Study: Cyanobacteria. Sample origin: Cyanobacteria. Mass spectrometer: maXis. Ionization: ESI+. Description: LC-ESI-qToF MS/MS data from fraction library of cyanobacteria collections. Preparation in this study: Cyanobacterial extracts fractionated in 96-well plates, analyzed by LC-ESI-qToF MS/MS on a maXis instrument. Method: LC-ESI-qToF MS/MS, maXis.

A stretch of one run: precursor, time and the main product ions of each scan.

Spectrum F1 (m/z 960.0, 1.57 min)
{"ions": [[121.0, 4], [226.9, 6], [339.2, 5], [424.5, 5], [476.5, 5], [481.0, 5], [547.5, 6], [698.2, 4], [768.0, 5], [789.8, 6], [848.4, 5], [863.3, 5], [878.9, 5], [906.9, 5], [942.0, 6], [953.1, 6], [958.0, 26], [960.0, 100]]}

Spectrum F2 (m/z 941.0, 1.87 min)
{"ions": [[194.1, 66], [413.3, 87], [443.0, 64], [510.0, 71], [666.1, 61], [667.7, 62], [790.0, 57], [790.2, 100], [902.0, 59], [941.0, 67]]}

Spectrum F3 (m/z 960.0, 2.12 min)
{"ions": [[129.1, 6], [330.5, 7], [383.0, 6], [386.4, 7], [435.1, 6], [571.9, 6], [683.8, 6], [788.8, 7], [808.8, 6], [848.7, 7], [856.0, 7], [941.5, 6], [944.0, 7], [958.0, 15], [958.1, 7], [960.0, 100], [960.1, 6], [960.3, 7]]}

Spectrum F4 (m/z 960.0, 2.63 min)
{"ions": [[128.1, 5], [235.0, 5], [313.0, 5], [478.7, 5], [543.9, 6], [550.8, 5], [574.0, 5], [693.4, 6], [782.3, 5], [811.9, 6], [840.7, 5], [863.7, 8], [892.0, 6], [898.0, 5], [912.7, 5], [941.0, 5], [958.0, 15], [960.0, 100]]}

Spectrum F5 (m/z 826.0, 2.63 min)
{"ions": [[366.9, 8], [378.9, 8], [436.9, 10], [469.9, 7], [575.2, 7], [582.9, 7], [583.9, 8], [594.6, 8], [616.7, 8], [639.1, 7], [679.0, 8], [693.9, 8], [695.9, 7], [747.7, 7], [768.4, 7], [770.5, 7], [785.4, 7], [826.0, 100]]}

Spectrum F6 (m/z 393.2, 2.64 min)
{"ions": [[114.0, 7], [149.0, 8], [156.1, 6], [167.0, 19], [203.9, 6], [273.2, 6], [293.2, 7], [295.5, 7], [313.2, 4], [340.1, 7], [391.2, 8], [393.2, 100], [393.3, 9]]}

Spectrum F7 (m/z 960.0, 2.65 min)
{"ions": [[258.1, 6], [273.5, 6], [289.2, 5], [329.0, 5], [340.2, 6], [559.8, 6], [572.9, 5], [734.5, 5], [826.0, 6], [842.9, 6], [846.6, 5], [879.7, 6], [922.1, 6], [946.9, 5], [958.0, 21], [960.0, 100], [960.1, 5], [960.2, 5]]}

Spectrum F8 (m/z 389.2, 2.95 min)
{"ions": [[124.0, 6], [131.6, 7], [149.0, 51], [150.0, 6], [152.1, 6], [167.0, 13], [183.9, 7], [282.3, 6], [295.2, 6], [301.1, 6], [310.0, 6], [318.9, 7], [333.1, 7], [349.0, 6], [351.1, 6], [387.1, 6], [387.2, 6], [389.2, 100]]}

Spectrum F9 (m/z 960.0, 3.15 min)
{"ions": [[363.9, 4], [379.4, 4], [397.2, 5], [468.8, 5], [750.0, 5], [840.6, 4], [842.8, 4], [873.3, 4], [885.1, 4], [889.7, 6], [900.7, 4], [922.7, 4], [926.7, 4], [926.8, 5], [941.0, 5], [942.9, 4], [958.0, 10], [960.0, 100]]}

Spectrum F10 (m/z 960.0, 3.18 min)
{"ions": [[229.9, 4], [271.0, 5], [274.1, 4], [375.9, 5], [401.2, 6], [418.9, 5], [456.3, 4], [467.9, 4], [754.8, 4], [785.4, 4], [820.3, 4], [824.2, 4], [879.2, 5], [898.5, 4], [936.9, 4], [941.0, 4], [958.0, 12], [960.0, 100]]}

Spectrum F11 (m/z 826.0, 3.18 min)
{"ions": [[236.9, 7], [270.0, 7], [469.9, 6], [487.8, 7], [583.9, 7], [630.7, 7], [668.8, 7], [685.3, 6], [721.3, 7], [729.8, 7], [741.8, 6], [745.0, 7], [747.1, 8], [750.3, 8], [767.4, 6], [775.8, 6], [826.0, 100], [826.1, 9]]}

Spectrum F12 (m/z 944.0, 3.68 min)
{"ions": [[156.0, 7], [288.9, 8], [413.3, 8], [661.8, 9], [672.1, 9], [709.3, 8], [740.7, 7], [778.8, 11], [779.8, 6], [834.8, 8], [835.3, 9], [928.0, 7], [944.0, 100]]}
